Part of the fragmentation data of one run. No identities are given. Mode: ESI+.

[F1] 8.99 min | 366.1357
(366.137 | 100)
(142.114 | 10)
(107.962 | 9)
(141.123 | 9)
(151.094 | 8)
(215.961 | 8)
(214.962 | 8)
(243.099 | 7)
(250.881 | 7)
(362.788 | 7)

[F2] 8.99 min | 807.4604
(807.452 | 100)
(687.498 | 41)
(688.504 | 17)
(689.525 | 11)
(707.506 | 9)
(491.341 | 8)
(214.128 | 8)
(346.229 | 8)
(298.702 | 8)
(356.792 | 8)
(203.794 | 7)
(213.985 | 7)
(273.191 | 7)
(643.472 | 7)
(684.539 | 7)
(97.068 | 7)
(712.630 | 7)
(199.092 | 7)
(228.064 | 7)
(309.135 | 7)
(708.536 | 7)
(714.505 | 7)
(759.438 | 7)
(111.119 | 6)
(141.114 | 6)
(229.098 | 6)
(243.172 | 6)
(309.225 | 6)
(375.204 | 6)
(551.856 | 6)
(721.009 | 6)
(708.500 | 6)
(803.549 | 6)
(283.116 | 5)
(706.498 | 5)
(728.553 | 5)

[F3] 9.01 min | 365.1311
(365.135 | 100)
(243.097 | 3)
(318.890 | 3)
(133.083 | 3)
(135.003 | 3)
(158.964 | 2)
(277.922 | 2)

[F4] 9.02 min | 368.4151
(366.138 | 100)
(96.923 | 18)
(161.129 | 16)
(284.818 | 16)
(245.210 | 14)
(214.967 | 14)
(243.234 | 14)
(243.934 | 12)
(324.327 | 9)

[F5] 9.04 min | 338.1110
(281.205 | 100)
(109.101 | 92)
(184.891 | 83)
(269.165 | 83)

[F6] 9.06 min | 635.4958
(635.486 | 100)
(627.475 | 31)
(626.976 | 28)
(627.980 | 9)
(629.459 | 9)
(173.151 | 9)
(269.716 | 7)
(115.111 | 7)
(231.186 | 7)
(327.767 | 6)
(254.239 | 5)
(299.242 | 5)
(465.873 | 5)
(629.955 | 5)
(175.134 | 5)
(314.997 | 5)
(586.825 | 5)
(633.631 | 5)
(173.172 | 5)
(357.277 | 5)
(464.244 | 5)
(633.473 | 5)
(118.091 | 4)
(328.761 | 4)
(387.292 | 4)
(469.881 | 4)
(614.027 | 4)
(633.991 | 4)
(249.208 | 4)

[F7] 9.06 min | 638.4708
(635.992 | 100)
(635.485 | 93)
(638.470 | 92)
(636.488 | 77)
(627.470 | 24)
(301.228 | 22)
(627.972 | 21)
(117.088 | 19)
(269.716 | 17)
(362.917 | 16)
(271.210 | 15)
(327.788 | 14)
(635.835 | 14)
(182.091 | 14)
(328.263 | 14)
(255.233 | 13)
(635.412 | 13)
(141.110 | 12)
(298.747 | 12)
(299.332 | 12)
(299.717 | 12)
(627.520 | 12)
(635.935 | 12)
(118.095 | 12)
(177.140 | 12)
(272.200 | 12)
(272.242 | 12)
(285.089 | 12)
(455.313 | 12)
(474.374 | 12)
(290.238 | 11)
(630.955 | 11)

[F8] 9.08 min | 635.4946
(635.489 | 100)
(626.970 | 18)
(627.480 | 18)
(231.194 | 8)
(117.089 | 8)
(629.953 | 7)
(173.152 | 7)
(385.809 | 6)
(627.973 | 5)
(115.110 | 5)
(628.481 | 5)
(629.446 | 4)
(285.079 | 4)
(429.287 | 4)
(561.426 | 4)
(301.216 | 4)
(488.319 | 4)
(533.448 | 4)
(298.737 | 3)
(167.164 | 3)
(226.943 | 3)
(269.716 | 3)
(630.407 | 3)
(159.136 | 3)
(330.244 | 3)
(427.308 | 3)
(299.745 | 3)
(351.237 | 3)
(358.277 | 3)
(590.409 | 3)
(233.173 | 3)
(413.271 | 3)
(424.342 | 3)

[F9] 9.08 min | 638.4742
(638.467 | 100)
(635.990 | 95)
(635.490 | 93)
(636.489 | 49)
(231.195 | 23)
(115.110 | 22)
(630.441 | 20)
(627.479 | 18)
(629.457 | 14)
(626.972 | 14)
(347.280 | 13)
(628.483 | 12)
(289.228 | 12)
(173.153 | 11)
(635.403 | 11)
(636.959 | 10)
(299.734 | 10)
(629.971 | 10)
(385.814 | 9)
(174.154 | 8)
(293.169 | 8)
(299.246 | 8)
(301.223 | 8)
(427.090 | 8)
(429.287 | 8)
(481.873 | 8)
(559.383 | 8)
(225.869 | 7)
(247.088 | 7)
(635.714 | 7)

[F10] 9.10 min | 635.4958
(635.487 | 100)
(626.974 | 27)
(627.476 | 21)
(115.110 | 17)
(173.153 | 16)
(298.733 | 7)
(627.979 | 6)
(289.240 | 6)
(117.090 | 6)
(175.129 | 6)
(365.137 | 6)
(630.452 | 5)
(629.947 | 5)
(300.795 | 5)
(629.444 | 5)
(299.237 | 4)
(551.427 | 4)
(633.566 | 4)
(172.843 | 4)
(299.727 | 4)
(629.499 | 4)
(118.099 | 4)
(159.136 | 4)
(200.858 | 4)
(214.963 | 4)
(445.826 | 4)
(632.619 | 4)

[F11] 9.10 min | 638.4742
(638.467 | 100)
(635.993 | 80)
(635.486 | 72)
(636.489 | 33)
(173.151 | 27)
(626.979 | 19)
(627.477 | 19)
(115.110 | 14)
(269.713 | 12)
(629.462 | 10)
(174.155 | 9)
(214.972 | 8)
(371.249 | 8)
(129.986 | 7)
(141.113 | 7)
(115.079 | 7)
(117.089 | 7)
(175.135 | 7)
(628.504 | 7)
(633.551 | 7)
(116.115 | 6)
(265.958 | 6)
(367.254 | 6)
(635.692 | 6)
(247.185 | 6)
(348.998 | 6)

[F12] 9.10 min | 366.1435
(189.174 | 100)
(158.961 | 96)
(319.288 | 87)
(243.095 | 71)

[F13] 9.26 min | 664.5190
(664.512 | 100)
(655.990 | 24)
(656.496 | 14)
(117.089 | 13)
(231.195 | 12)
(656.997 | 10)
(115.114 | 10)
(661.467 | 9)
(658.475 | 8)
(174.160 | 7)
(291.229 | 7)
(657.498 | 7)
(97.070 | 6)
(116.075 | 6)
(157.119 | 6)
(348.838 | 6)
(347.277 | 6)
(100.086 | 6)
(225.165 | 5)
(429.922 | 5)
(443.855 | 5)
(444.350 | 5)
(516.331 | 5)
(233.166 | 5)
(365.137 | 5)
(386.311 | 5)
(429.312 | 5)
(662.434 | 5)

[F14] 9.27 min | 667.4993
(665.013 | 100)
(664.510 | 80)
(667.491 | 74)
(665.510 | 62)
(173.154 | 57)
(656.495 | 44)
(655.996 | 26)
(231.196 | 24)
(658.475 | 22)
(369.267 | 20)
(337.108 | 19)
(657.001 | 19)
(395.315 | 15)
(649.960 | 14)
(185.127 | 13)
(289.244 | 13)
(299.236 | 13)
(664.327 | 13)
(270.239 | 13)
(143.102 | 12)
(174.149 | 12)
(175.127 | 12)
(291.218 | 12)
(299.205 | 12)
(233.180 | 12)
(270.282 | 12)
(657.526 | 12)
(347.281 | 11)
(356.763 | 11)
(663.989 | 11)
(117.088 | 10)

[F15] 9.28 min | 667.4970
(665.011 | 100)
(664.508 | 79)
(667.490 | 66)
(665.514 | 29)
(655.993 | 13)
(657.006 | 11)
(656.495 | 10)
(173.154 | 10)
(227.201 | 8)
(658.473 | 7)
(175.126 | 6)
(658.971 | 6)
(115.111 | 5)
(664.006 | 5)
(135.114 | 5)
(95.088 | 5)
(217.167 | 4)
(664.922 | 4)
(159.144 | 4)
(301.727 | 4)
(386.792 | 4)

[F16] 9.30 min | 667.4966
(664.512 | 100)
(665.013 | 62)
(665.513 | 51)
(173.152 | 22)
(656.501 | 17)
(227.199 | 17)
(658.471 | 15)
(115.112 | 13)
(657.500 | 12)
(117.088 | 11)
(659.480 | 10)
(656.994 | 10)
(231.195 | 9)
(656.000 | 8)
(353.335 | 6)
(387.268 | 6)
(576.492 | 6)
(662.044 | 6)
(192.950 | 6)
(356.789 | 6)
(366.787 | 5)
(116.109 | 5)
(388.279 | 5)
(414.809 | 5)
(424.748 | 5)
(646.326 | 5)
(656.088 | 5)
(662.151 | 5)
(664.004 | 5)
(656.052 | 5)

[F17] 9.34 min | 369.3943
(227.132 | 100)
(259.234 | 96)
(147.120 | 87)
(216.064 | 83)
(216.172 | 83)
(367.131 | 83)
(173.133 | 79)
(301.116 | 79)
(324.329 | 75)

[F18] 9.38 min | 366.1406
(366.138 | 100)
(184.886 | 9)
(123.936 | 7)
(219.959 | 7)
(125.936 | 7)
(324.331 | 7)
(195.115 | 6)
(241.207 | 6)
(243.097 | 6)

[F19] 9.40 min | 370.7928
(368.422 | 100)
(324.326 | 11)
(113.053 | 8)
(186.881 | 8)
(151.964 | 7)
(305.177 | 7)
(369.254 | 6)
(284.811 | 6)
(368.145 | 6)

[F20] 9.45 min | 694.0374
(694.029 | 100)
(691.506 | 34)
(692.496 | 22)
(215.816 | 21)
(686.028 | 20)
(231.199 | 20)
(269.723 | 20)
(293.101 | 20)
(396.375 | 20)
(117.093 | 19)
(232.200 | 19)
(341.301 | 19)
(651.872 | 19)
(233.179 | 18)
(283.270 | 18)
(393.057 | 18)
(115.111 | 17)
(197.858 | 17)
(227.198 | 17)
(359.117 | 17)
(367.279 | 17)
(387.284 | 17)
(422.358 | 17)
(464.364 | 17)
(620.394 | 17)
(692.454 | 17)
(265.262 | 16)
(549.371 | 16)
(606.366 | 16)
(633.671 | 16)
(685.020 | 16)
(251.117 | 16)
(371.827 | 16)
(522.761 | 16)
(554.382 | 16)
(692.036 | 16)

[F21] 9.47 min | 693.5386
(693.532 | 100)
(115.112 | 13)
(685.011 | 13)
(686.014 | 13)
(691.754 | 12)
(685.510 | 11)
(691.517 | 11)
(233.175 | 10)
(173.155 | 10)
(612.462 | 10)
(690.524 | 9)
(691.466 | 7)
(231.193 | 7)
(690.667 | 7)
(232.194 | 7)
(290.191 | 7)
(690.896 | 7)
(298.745 | 7)
(117.089 | 6)
(137.132 | 6)
(241.208 | 6)
(414.825 | 6)
(606.405 | 6)
(636.462 | 6)
(115.073 | 6)
(272.197 | 6)
(303.945 | 6)
(343.342 | 6)
(423.442 | 6)
(442.870 | 6)
(453.855 | 6)
(505.331 | 6)
(691.921 | 6)
(205.073 | 5)
(538.428 | 5)

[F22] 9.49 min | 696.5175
(693.529 | 100)
(696.513 | 88)
(694.031 | 74)
(694.535 | 27)
(686.530 | 12)
(173.156 | 12)
(685.012 | 12)
(685.512 | 11)
(233.179 | 10)
(117.092 | 9)
(231.191 | 9)
(299.239 | 8)
(693.717 | 8)
(290.225 | 7)
(123.941 | 7)
(269.716 | 7)
(327.767 | 7)
(380.158 | 7)
(174.155 | 7)
(243.169 | 7)
(365.137 | 7)
(694.114 | 7)
(232.803 | 6)
(284.810 | 6)
(420.880 | 6)
(445.726 | 6)
(559.158 | 6)
(362.914 | 6)
(688.012 | 6)
(693.229 | 6)

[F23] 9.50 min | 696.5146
(693.529 | 100)
(694.032 | 80)
(696.509 | 78)
(694.534 | 65)
(117.091 | 15)
(685.513 | 11)
(269.720 | 9)
(685.012 | 9)
(686.041 | 8)
(694.208 | 8)
(115.112 | 8)
(383.109 | 7)
(173.157 | 7)
(693.920 | 6)
(311.223 | 5)
(692.771 | 5)
(693.805 | 5)
(475.687 | 5)
(227.198 | 5)
(348.279 | 5)
(358.259 | 5)
(497.353 | 5)
(605.460 | 5)
(693.629 | 5)
(192.944 | 5)
(210.077 | 5)
(214.154 | 5)
(362.898 | 5)
(503.375 | 5)
(688.479 | 5)
(693.841 | 5)

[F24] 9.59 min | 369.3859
(369.384 | 100)
(367.140 | 71)
(184.886 | 39)
(337.210 | 37)
(274.218 | 35)
(123.936 | 34)
(315.194 | 32)
(321.149 | 32)
(324.323 | 32)
(125.061 | 31)
(367.420 | 31)
(367.206 | 29)

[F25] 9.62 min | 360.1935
(163.074 | 100)
(105.031 | 30)
(164.078 | 16)
(226.943 | 6)
(292.138 | 6)
(343.154 | 6)
(192.946 | 6)
(107.963 | 4)

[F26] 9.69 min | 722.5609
(722.552 | 100)
(173.155 | 31)
(715.038 | 17)
(241.208 | 13)
(720.770 | 12)
(543.371 | 12)
(176.125 | 11)
(719.864 | 11)
(413.752 | 10)
(453.220 | 10)
(438.985 | 10)
(487.327 | 10)
(563.760 | 10)
(719.612 | 10)
(720.209 | 10)
(99.056 | 9)
(174.155 | 9)
(175.127 | 9)
(251.187 | 9)
(265.122 | 9)
(341.209 | 9)
(394.798 | 9)
(720.503 | 9)
(173.020 | 9)
(233.179 | 9)
(247.135 | 9)
(289.237 | 9)
(298.751 | 9)
(335.143 | 9)
(414.420 | 9)
(456.761 | 9)
(557.805 | 9)
(635.434 | 9)
(716.522 | 9)
(719.031 | 9)
(720.893 | 9)

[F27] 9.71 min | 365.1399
(151.097 | 100)
(243.098 | 90)
(223.140 | 55)
(192.949 | 50)
(299.187 | 50)
(308.212 | 50)
(120.968 | 48)
(129.984 | 48)
(107.964 | 40)

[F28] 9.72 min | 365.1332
(365.134 | 100)
(243.098 | 3)
(151.098 | 2)
(158.966 | 2)
(270.226 | 2)
(329.323 | 2)
(163.068 | 2)
(241.257 | 2)
(244.108 | 1)

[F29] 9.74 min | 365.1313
(365.134 | 100)
(243.101 | 3)
(158.963 | 2)
(113.093 | 2)
(184.889 | 2)
(250.852 | 2)
(129.985 | 2)
(175.092 | 2)
(192.944 | 2)
(279.125 | 2)
(282.952 | 1)

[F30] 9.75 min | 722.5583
(722.551 | 100)
(714.045 | 21)
(115.111 | 15)
(716.511 | 13)
(173.149 | 12)
(443.838 | 12)
(356.796 | 11)
(720.217 | 11)
(329.219 | 10)
(359.260 | 10)
(715.046 | 9)
(469.325 | 9)
(579.371 | 9)
(231.191 | 9)
(347.279 | 9)
(536.257 | 9)
(719.473 | 9)
(720.865 | 9)
(264.271 | 8)
(465.770 | 8)
(484.849 | 8)
(529.831 | 8)
(720.543 | 8)
(90.975 | 8)
(148.050 | 8)
(300.795 | 8)
(612.923 | 8)
(720.678 | 8)

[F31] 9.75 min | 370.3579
(368.423 | 100)
(324.327 | 8)
(327.277 | 8)
(368.205 | 7)
(134.103 | 6)
(191.172 | 6)
(165.156 | 6)
(274.261 | 6)
(201.160 | 5)
(210.152 | 5)
(227.117 | 5)
(370.358 | 5)
(161.128 | 4)

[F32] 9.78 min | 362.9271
(163.076 | 100)
(164.078 | 99)
(105.032 | 48)
(107.964 | 48)
(226.952 | 27)
(158.959 | 25)

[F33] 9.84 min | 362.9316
(163.076 | 100)
(164.081 | 82)
(105.033 | 75)
(226.951 | 73)
(361.279 | 46)
(158.964 | 45)
(106.037 | 43)
(302.097 | 43)
(129.984 | 41)
(243.098 | 36)

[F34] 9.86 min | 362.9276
(164.075 | 100)
(163.075 | 94)
(158.959 | 67)
(105.029 | 46)
(150.055 | 42)
(242.927 | 38)
(266.967 | 37)
(361.157 | 27)

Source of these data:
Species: Homo sapiens
Instrument: maXis
Run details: material: skin swab
Dataset: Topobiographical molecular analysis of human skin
